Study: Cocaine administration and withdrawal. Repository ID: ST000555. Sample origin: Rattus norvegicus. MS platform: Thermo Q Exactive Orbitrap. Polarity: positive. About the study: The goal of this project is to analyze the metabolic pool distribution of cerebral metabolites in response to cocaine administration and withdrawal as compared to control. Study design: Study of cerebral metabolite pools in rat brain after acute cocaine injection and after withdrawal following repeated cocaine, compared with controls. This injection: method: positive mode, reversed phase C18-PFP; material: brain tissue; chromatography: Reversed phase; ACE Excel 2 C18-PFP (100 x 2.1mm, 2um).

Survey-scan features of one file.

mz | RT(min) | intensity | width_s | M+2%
154.8 | 0.52 | 7.1e4 | 4 | -
308.2 | 0.54 | 5.4e4 | 4 | -
253.1 | 0.54 | 2.9e4 | 5 | -
416.4 | 0.55 | 7.4e4 | 3 | -
303.9 | 0.55 | 5.9e4 | 2 | -
609.0 | 0.55 | 2.8e4 | 4 | -
585.8 | 0.55 | 2.8e4 | 3 | -
248.8 | 0.55 | 7.2e4 | 4 | -
415.4 | 0.55 | 6.6e4 | 2 | -
161.1 | 0.55 | 6.1e4 | 5 | -
414.2 | 0.55 | 4.8e4 | 3 | -
470.9 | 0.55 | 3.8e4 | 4 | -
584.9 | 0.55 | 3.8e4 | 4 | -
466.7 | 0.55 | 3.5e4 | 4 | -
249.9 | 0.55 | 3.3e4 | 4 | -
468.7 | 0.55 | 3.2e4 | 4 | -
669.9 | 0.55 | 3.1e4 | 5 | -
194.8 | 0.56 | 8.1e4 | 4 | -
262.8 | 0.56 | 6.8e4 | 3 | -
515.6 | 0.56 | 6.6e4 | 3 | -
444.0 | 0.56 | 6.2e4 | 2 | -
517.5 | 0.56 | 4.1e4 | 2 | -
528.1 | 0.56 | 4.0e4 | 2 | -
438.8 | 0.56 | 3.7e4 | 3 | -
629.6 | 0.56 | 3.6e4 | 3 | -
487.7 | 0.56 | 3.5e4 | 3 | -
529.4 | 0.56 | 3.5e4 | 2 | -
472.1 | 0.56 | 3.4e4 | 4 | -
614.5 | 0.56 | 3.4e4 | 2 | -
263.8 | 0.56 | 3.1e4 | 3 | -
555.6 | 0.56 | 2.8e4 | 3 | -
703.5 | 0.56 | 2.7e4 | 4 | -
451.2 | 0.56 | 2.7e4 | 3 | -
623.7 | 0.56 | 2.7e4 | 2 | -
502.1 | 0.56 | 2.6e4 | 4 | -
452.2 | 0.56 | 2.6e4 | 3 | -
479.4 | 0.56 | 2.6e4 | 3 | -
149.0 | 0.57 | 1.2e5 | 4 | -
400.6 | 0.57 | 9.7e4 | 3 | -
402.4 | 0.57 | 7.7e4 | 4 | -
401.9 | 0.57 | 7.5e4 | 4 | -
515.0 | 0.57 | 7.0e4 | 3 | -
184.4 | 0.57 | 6.0e4 | 4 | -
516.2 | 0.57 | 5.4e4 | 4 | -
305.7 | 0.57 | 5.1e4 | 4 | -
544.1 | 0.57 | 5.1e4 | 3 | -
639.3 | 0.57 | 4.9e4 | 2 | -
399.9 | 0.57 | 4.9e4 | 3 | -
231.0 | 0.57 | 4.8e4 | 4 | -
403.5 | 0.57 | 4.7e4 | 2 | -
86.3 | 0.57 | 4.4e4 | 4 | -
525.2 | 0.57 | 4.1e4 | 2 | -
445.3 | 0.57 | 4.0e4 | 2 | -
457.9 | 0.57 | 4.0e4 | 2 | -
431.4 | 0.57 | 3.9e4 | 3 | -
430.0 | 0.57 | 3.9e4 | 2 | -
423.7 | 0.57 | 3.9e4 | 3 | -
458.8 | 0.57 | 3.9e4 | 7 | -
498.9 | 0.57 | 3.8e4 | 5 | -
582.3 | 0.57 | 3.3e4 | 2 | -
601.8 | 0.57 | 3.3e4 | 3 | -
334.5 | 0.57 | 3.3e4 | 4 | -
409.1 | 0.57 | 3.2e4 | 4 | -
436.8 | 0.57 | 3.1e4 | 4 | -
677.2 | 0.57 | 3.0e4 | 2 | -
772.0 | 0.57 | 2.9e4 | 3 | -
651.1 | 0.57 | 2.9e4 | 3 | -
881.0 | 0.57 | 2.9e4 | 3 | -
459.9 | 0.57 | 2.8e4 | 4 | -
374.0 | 0.57 | 2.7e4 | 5 | -
432.1 | 0.57 | 2.7e4 | 2 | -
128.1 | 0.57 | 2.7e4 | 3 | -
404.7 | 0.57 | 2.7e4 | 3 | -
575.4 | 0.57 | 2.7e4 | 2 | -
663.3 | 0.57 | 2.7e4 | 2 | -
658.0 | 0.57 | 2.7e4 | 4 | -
524.1 | 0.57 | 2.7e4 | 3 | -
678.2 | 0.57 | 2.6e4 | 2 | -
508.5 | 0.57 | 2.6e4 | 3 | -
174.0 | 0.57 | 2.6e4 | 4 | -
304.6 | 0.57 | 1.2e5 | 4 | -
247.9 | 0.57 | 7.2e4 | 4 | -
232.2 | 0.57 | 6.2e4 | 3 | -
614.1 | 0.57 | 4.6e4 | 2 | -
332.6 | 0.57 | 4.5e4 | 4 | -
473.1 | 0.57 | 4.2e4 | 3 | -
252.2 | 0.57 | 3.8e4 | 4 | -
557.3 | 0.57 | 3.8e4 | 2 | -
286.8 | 0.57 | 3.6e4 | 4 | -
428.8 | 0.57 | 3.4e4 | 2 | -
282.8 | 0.57 | 2.9e4 | 4 | -
554.4 | 0.57 | 2.8e4 | 6 | -
430.7 | 0.57 | 2.8e4 | 3 | -
251.1 | 0.58 | 1.1e5 | 4 | -
265.1 | 0.58 | 8.8e4 | 4 | -
401.4 | 0.58 | 7.7e4 | 4 | -
303.4 | 0.58 | 3.3e4 | 3 | -
318.9 | 0.58 | 3.0e4 | 3 | -
300.9 | 0.59 | 5.5e4 | 2 | -
559.9 | 0.59 | 3.6e4 | 4 | -
692.8 | 0.59 | 3.3e4 | 4 | -
419.1 | 0.59 | 2.6e4 | 2 | -
215.2 | 0.59 | 5.1e4 | 2 | -
173.0 | 0.59 | 4.2e4 | 3 | -
268.8 | 0.59 | 2.7e4 | 2 | -
288.8 | 0.59 | 2.6e4 | 5 | -
171.0 | 0.60 | 1.0e5 | 5 | -
183.2 | 0.60 | 8.5e4 | 4 | -
456.8 | 0.60 | 5.1e4 | 2 | -
524.7 | 0.60 | 4.5e4 | 5 | -
372.8 | 0.60 | 3.7e4 | 2 | -
519.2 | 0.60 | 3.2e4 | 3 | -
239.2 | 0.60 | 2.9e4 | 2 | -
492.7 | 0.60 | 2.8e4 | 3 | -
298.2 | 0.60 | 2.8e4 | 4 | -
706.6 | 0.60 | 2.6e4 | 3 | -
676.5 | 0.61 | 4.0e4 | 4 | -
739.5 | 0.61 | 3.6e4 | 2 | -
814.7 | 0.61 | 3.5e4 | 3 | -
982.0 | 0.61 | 3.0e4 | 2 | -
603.0 | 0.61 | 3.0e4 | 3 | -
638.8 | 0.61 | 2.8e4 | 2 | -
109.0 | 0.61 | 7.7e4 | 3 | -
664.5 | 0.61 | 4.9e4 | 2 | -
834.6 | 0.61 | 4.9e4 | 4 | -
906.4 | 0.61 | 4.4e4 | 2 | -
792.6 | 0.61 | 3.1e4 | 3 | -
736.0 | 0.61 | 3.1e4 | 4 | -
931.6 | 0.61 | 2.7e4 | 3 | -
646.7 | 0.62 | 1.2e5 | 3 | -
159.1 | 0.62 | 1.1e5 | 3 | -
578.8 | 0.62 | 1.1e5 | 3 | -
698.6 | 0.62 | 1.1e5 | 3 | -
310.9 | 0.62 | 1.0e5 | 3 | -
850.4 | 0.62 | 6.1e4 | 4 | -
227.1 | 0.62 | 4.6e4 | 3 | -
817.7 | 0.62 | 3.6e4 | 4 | -
426.2 | 0.62 | 3.1e4 | 2 | -
806.6 | 0.62 | 2.7e4 | 4 | -
394.8 | 0.62 | 1.2e5 | 3 | -
510.7 | 0.62 | 1.2e5 | 2 | -
714.6 | 0.62 | 1.0e5 | 3 | -
614.8 | 0.62 | 1.0e5 | 2 | -
662.6 | 0.62 | 9.3e4 | 3 | -
766.5 | 0.62 | 8.8e4 | 3 | -
646.1 | 0.62 | 8.7e4 | 4 | -
442.7 | 0.62 | 8.7e4 | 3 | -
594.7 | 0.62 | 8.7e4 | 2 | -
462.8 | 0.62 | 8.6e4 | 3 | -
530.9 | 0.62 | 7.3e4 | 3 | -
193.0 | 0.62 | 7.1e4 | 4 | -
223.2 | 0.62 | 7.0e4 | 4 | -
580.8 | 0.62 | 7.0e4 | 3 | -
632.6 | 0.62 | 6.8e4 | 3 | -
209.1 | 0.62 | 6.5e4 | 4 | -
798.6 | 0.62 | 6.4e4 | 4 | -
678.7 | 0.62 | 6.1e4 | 5 | -
596.8 | 0.62 | 5.7e4 | 3 | -
656.1 | 0.62 | 5.5e4 | 5 | -
480.7 | 0.62 | 5.2e4 | 3 | -
374.7 | 0.62 | 5.1e4 | 2 | -
80.2 | 0.62 | 4.6e4 | 3 | -
328.9 | 0.62 | 4.6e4 | 4 | -
428.8 | 0.62 | 4.5e4 | 3 | -
687.6 | 0.62 | 4.4e4 | 5 | -
749.8 | 0.62 | 4.2e4 | 3 | -
639.8 | 0.62 | 4.1e4 | 4 | -
672.6 | 0.62 | 3.9e4 | 3 | -
787.2 | 0.62 | 3.7e4 | 2 | -
572.9 | 0.62 | 3.6e4 | 5 | -
514.5 | 0.62 | 3.4e4 | 3 | -
790.4 | 0.62 | 3.2e4 | 3 | -
890.5 | 0.62 | 2.8e4 | 2 | -
290.9 | 0.63 | 1.1e5 | 3 | -
730.5 | 0.63 | 9.4e4 | 3 | -
782.5 | 0.63 | 9.2e4 | 2 | -
496.8 | 0.63 | 7.9e4 | 3 | -
682.6 | 0.63 | 7.8e4 | 3 | -
648.5 | 0.63 | 7.5e4 | 4 | -
512.7 | 0.63 | 7.2e4 | 3 | -
526.7 | 0.63 | 6.8e4 | 3 | -
598.7 | 0.63 | 6.5e4 | 2 | -
748.0 | 0.63 | 6.1e4 | 4 | -
564.7 | 0.63 | 5.6e4 | 3 | -
603.7 | 0.63 | 5.2e4 | 3 | -
958.1 | 0.63 | 4.9e4 | 5 | -
934.5 | 0.63 | 4.9e4 | 4 | -
85.1 | 0.63 | 4.8e4 | 4 | -
639.1 | 0.63 | 4.5e4 | 2 | -
666.5 | 0.63 | 4.3e4 | 4 | -
378.9 | 0.63 | 4.1e4 | 3 | -
412.8 | 0.63 | 4.0e4 | 4 | -
673.7 | 0.63 | 3.9e4 | 5 | -
926.3 | 0.63 | 3.8e4 | 4 | -
446.8 | 0.63 | 3.6e4 | 3 | -
529.8 | 0.63 | 3.6e4 | 5 | -
658.9 | 0.63 | 3.5e4 | 7 | -
360.8 | 0.63 | 3.3e4 | 2 | -
754.8 | 0.63 | 3.1e4 | 4 | -
864.8 | 0.63 | 2.8e4 | 3 | -
280.9 | 0.64 | 1.2e5 | 2 | -
178.2 | 0.64 | 1.1e5 | 3 | -
758.2 | 0.64 | 8.4e4 | 3 | -
232.2 | 0.64 | 8.0e4 | 2 | -
634.8 | 0.64 | 7.8e4 | 3 | -
152.3 | 0.64 | 7.7e4 | 2 | -
950.7 | 0.64 | 7.1e4 | 2 | -
894.0 | 0.64 | 6.9e4 | 3 | -
451.9 | 0.64 | 6.9e4 | 2 | -
574.8 | 0.64 | 6.8e4 | 2 | -
709.8 | 0.64 | 6.8e4 | 3 | -
827.2 | 0.64 | 6.7e4 | 2 | -
765.5 | 0.64 | 6.6e4 | 3 | -
732.6 | 0.64 | 6.4e4 | 3 | -
797.7 | 0.64 | 6.4e4 | 3 | -
700.7 | 0.64 | 6.4e4 | 3 | -
589.1 | 0.64 | 6.4e4 | 3 | -
218.1 | 0.64 | 6.3e4 | 2 | -
487.9 | 0.64 | 6.2e4 | 2 | -
839.5 | 0.64 | 6.0e4 | 4 | -
810.6 | 0.64 | 6.0e4 | 2 | -
628.3 | 0.64 | 6.0e4 | 2 | -
541.8 | 0.64 | 6.0e4 | 3 | -
620.9 | 0.64 | 5.9e4 | 3 | -
586.7 | 0.64 | 5.8e4 | 3 | -
876.8 | 0.64 | 5.8e4 | 4 | -
922.3 | 0.64 | 5.8e4 | 3 | -
590.7 | 0.64 | 5.7e4 | 4 | -
684.4 | 0.64 | 5.7e4 | 3 | -
927.4 | 0.64 | 5.5e4 | 3 | -
619.7 | 0.64 | 5.5e4 | 3 | -
505.1 | 0.64 | 5.5e4 | 2 | -
661.4 | 0.64 | 5.5e4 | 3 | -
852.4 | 0.64 | 5.5e4 | 4 | -
800.8 | 0.64 | 5.5e4 | 4 | -
629.3 | 0.64 | 5.4e4 | 2 | -
981.6 | 0.64 | 5.4e4 | 3 | -
630.0 | 0.64 | 5.4e4 | 5 | -
948.6 | 0.64 | 5.3e4 | 4 | -
548.8 | 0.64 | 5.3e4 | 3 | -
905.2 | 0.64 | 5.3e4 | 4 | -
701.8 | 0.64 | 5.3e4 | 3 | -
884.5 | 0.64 | 5.2e4 | 4 | -
774.2 | 0.64 | 5.1e4 | 3 | -
579.6 | 0.64 | 5.1e4 | 3 | -
932.0 | 0.64 | 5.0e4 | 2 | -
928.7 | 0.64 | 4.9e4 | 4 | -
793.4 | 0.64 | 4.9e4 | 3 | -
694.6 | 0.64 | 4.9e4 | 3 | -
558.0 | 0.64 | 4.9e4 | 2 | -
665.6 | 0.64 | 4.9e4 | 4 | -
519.8 | 0.64 | 4.9e4 | 4 | -
557.0 | 0.64 | 4.9e4 | 2 | -
828.5 | 0.64 | 4.8e4 | 4 | -
697.6 | 0.64 | 4.8e4 | 3 | -
468.0 | 0.64 | 4.7e4 | 3 | -
657.3 | 0.64 | 4.6e4 | 3 | -
535.5 | 0.64 | 4.6e4 | 2 | -
925.6 | 0.64 | 4.5e4 | 4 | -
996.9 | 0.64 | 4.5e4 | 3 | -
745.7 | 0.64 | 4.5e4 | 3 | -
690.8 | 0.64 | 4.4e4 | 3 | -
625.6 | 0.64 | 4.4e4 | 3 | -
525.8 | 0.64 | 4.3e4 | 2 | -
582.6 | 0.64 | 4.3e4 | 2 | -
578.0 | 0.64 | 4.3e4 | 5 | -
938.9 | 0.64 | 4.2e4 | 2 | -
600.2 | 0.64 | 4.2e4 | 4 | -
955.9 | 0.64 | 4.2e4 | 3 | -
691.9 | 0.64 | 4.2e4 | 3 | -
613.9 | 0.64 | 4.2e4 | 4 | -
746.7 | 0.64 | 4.2e4 | 5 | -
482.9 | 0.64 | 4.2e4 | 4 | -
741.8 | 0.64 | 4.2e4 | 4 | -
539.7 | 0.64 | 4.1e4 | 3 | -
601.1 | 0.64 | 4.1e4 | 4 | -
706.0 | 0.64 | 4.1e4 | 5 | -
654.2 | 0.64 | 4.0e4 | 3 | -
988.0 | 0.64 | 4.0e4 | 4 | -
670.9 | 0.64 | 4.0e4 | 4 | -
837.3 | 0.64 | 4.0e4 | 4 | -
542.7 | 0.64 | 4.0e4 | 2 | -
755.9 | 0.64 | 4.0e4 | 4 | -
479.8 | 0.64 | 3.9e4 | 3 | -
460.9 | 0.64 | 3.7e4 | 3 | -
506.9 | 0.64 | 3.6e4 | 2 | -
498.6 | 0.64 | 3.4e4 | 2 | -
699.7 | 0.64 | 3.3e4 | 3 | -
924.6 | 0.64 | 3.3e4 | 5 | -
459.8 | 0.64 | 3.1e4 | 5 | -
477.0 | 0.64 | 3.0e4 | 7 | -
611.5 | 0.64 | 2.9e4 | 3 | -
464.9 | 0.64 | 2.8e4 | 7 | -
977.8 | 0.65 | 1.2e5 | 3 | -
787.6 | 0.65 | 1.1e5 | 3 | -
873.8 | 0.65 | 1.1e5 | 2 | -
868.6 | 0.65 | 1.1e5 | 2 | -
605.6 | 0.65 | 1.0e5 | 2 | -
920.4 | 0.65 | 1.0e5 | 2 | -
906.0 | 0.65 | 1.0e5 | 2 | -
895.3 | 0.65 | 9.9e4 | 3 | -
942.3 | 0.65 | 9.9e4 | 2 | -
823.2 | 0.65 | 9.6e4 | 3 | -
816.6 | 0.65 | 9.2e4 | 4 | -
831.0 | 0.65 | 9.1e4 | 3 | -
801.9 | 0.65 | 9.0e4 | 2 | -
870.2 | 0.65 | 8.7e4 | 2 | -
990.8 | 0.65 | 8.5e4 | 1 | -
814.3 | 0.65 | 8.3e4 | 4 | -
952.7 | 0.65 | 8.3e4 | 3 | -
550.0 | 0.65 | 8.1e4 | 1 | -
686.8 | 0.65 | 8.0e4 | 1 | -
784.8 | 0.65 | 8.0e4 | 4 | -
746.2 | 0.65 | 8.0e4 | 5 | -
751.1 | 0.65 | 7.9e4 | 2 | -
973.3 | 0.65 | 7.8e4 | 3 | -
969.6 | 0.65 | 7.6e4 | 3 | -
875.4 | 0.65 | 7.6e4 | 4 | -
917.2 | 0.65 | 7.4e4 | 2 | -
606.7 | 0.65 | 7.4e4 | 4 | -
633.8 | 0.65 | 7.3e4 | 2 | -
842.6 | 0.65 | 7.3e4 | 3 | -
819.6 | 0.65 | 7.3e4 | 3 | -
949.8 | 0.65 | 7.2e4 | 3 | -
972.3 | 0.65 | 7.1e4 | 2 | -
936.2 | 0.65 | 7.1e4 | 3 | -
707.0 | 0.65 | 6.9e4 | 3 | -
872.9 | 0.65 | 6.9e4 | 3 | -
623.0 | 0.65 | 6.8e4 | 4 | -
720.7 | 0.65 | 6.7e4 | 3 | -
964.6 | 0.65 | 6.7e4 | 3 | -
742.6 | 0.65 | 6.6e4 | 3 | -
866.5 | 0.65 | 6.6e4 | 3 | -
759.5 | 0.65 | 6.6e4 | 3 | -
807.9 | 0.65 | 6.5e4 | 3 | -
733.6 | 0.65 | 6.5e4 | 3 | -
962.6 | 0.65 | 6.5e4 | 3 | -
911.2 | 0.65 | 6.4e4 | 1 | -
813.0 | 0.65 | 6.4e4 | 2 | -
624.5 | 0.65 | 6.4e4 | 2 | -
773.7 | 0.65 | 6.2e4 | 3 | -
885.3 | 0.65 | 6.2e4 | 3 | -
728.8 | 0.65 | 6.1e4 | 4 | -
900.6 | 0.65 | 6.1e4 | 3 | -
892.6 | 0.65 | 6.0e4 | 4 | -
898.7 | 0.65 | 6.0e4 | 4 | -
833.7 | 0.65 | 6.0e4 | 2 | -
989.4 | 0.65 | 5.9e4 | 4 | -
944.5 | 0.65 | 5.9e4 | 2 | -
867.6 | 0.65 | 5.9e4 | 4 | -
504.0 | 0.65 | 5.9e4 | 2 | -
544.9 | 0.65 | 5.8e4 | 4 | -
812.2 | 0.65 | 5.8e4 | 3 | -
539.0 | 0.65 | 5.8e4 | 3 | -
727.9 | 0.65 | 5.8e4 | 3 | -
708.9 | 0.65 | 5.8e4 | 3 | -
840.0 | 0.65 | 5.8e4 | 3 | -
219.1 | 0.65 | 5.7e4 | 2 | -
909.4 | 0.65 | 5.7e4 | 2 | -
760.6 | 0.65 | 5.7e4 | 2 | -
644.7 | 0.65 | 5.7e4 | 3 | -
722.7 | 0.65 | 5.7e4 | 2 | -
754.1 | 0.65 | 5.7e4 | 2 | -
932.7 | 0.65 | 5.6e4 | 4 | -
961.7 | 0.65 | 5.6e4 | 3 | -
511.8 | 0.65 | 5.6e4 | 2 | -
658.3 | 0.65 | 5.6e4 | 3 | -
343.9 | 0.65 | 5.6e4 | 2 | -
694.2 | 0.65 | 5.6e4 | 3 | -
688.9 | 0.65 | 5.5e4 | 3 | -
988.4 | 0.65 | 5.5e4 | 3 | -
724.8 | 0.65 | 5.4e4 | 3 | -
721.7 | 0.65 | 5.4e4 | 2 | -
908.4 | 0.65 | 5.4e4 | 3 | -
846.5 | 0.65 | 5.4e4 | 4 | -
740.8 | 0.65 | 5.4e4 | 3 | -
865.7 | 0.65 | 5.3e4 | 5 | -
789.9 | 0.65 | 5.3e4 | 2 | -
507.9 | 0.65 | 5.3e4 | 2 | -
505.8 | 0.65 | 5.3e4 | 3 | -
940.5 | 0.65 | 5.1e4 | 4 | -
703.9 | 0.65 | 5.1e4 | 4 | -
891.3 | 0.65 | 5.0e4 | 2 | -
527.7 | 0.65 | 5.0e4 | 3 | -
956.7 | 0.65 | 5.0e4 | 3 | -
985.5 | 0.65 | 5.0e4 | 4 | -
941.2 | 0.65 | 4.9e4 | 4 | -
916.2 | 0.65 | 4.9e4 | 2 | -
844.4 | 0.65 | 4.9e4 | 3 | -
980.8 | 0.65 | 4.9e4 | 3 | -
853.8 | 0.65 | 4.8e4 | 2 | -
757.6 | 0.65 | 4.7e4 | 4 | -
902.6 | 0.65 | 4.5e4 | 4 | -
862.5 | 0.65 | 4.4e4 | 5 | -
636.6 | 0.65 | 4.3e4 | 3 | -
623.6 | 0.65 | 4.3e4 | 3 | -
971.4 | 0.65 | 4.2e4 | 2 | -
966.2 | 0.65 | 4.1e4 | 4 | -
912.9 | 0.65 | 4.1e4 | 4 | -
993.1 | 0.65 | 4.1e4 | 4 | -
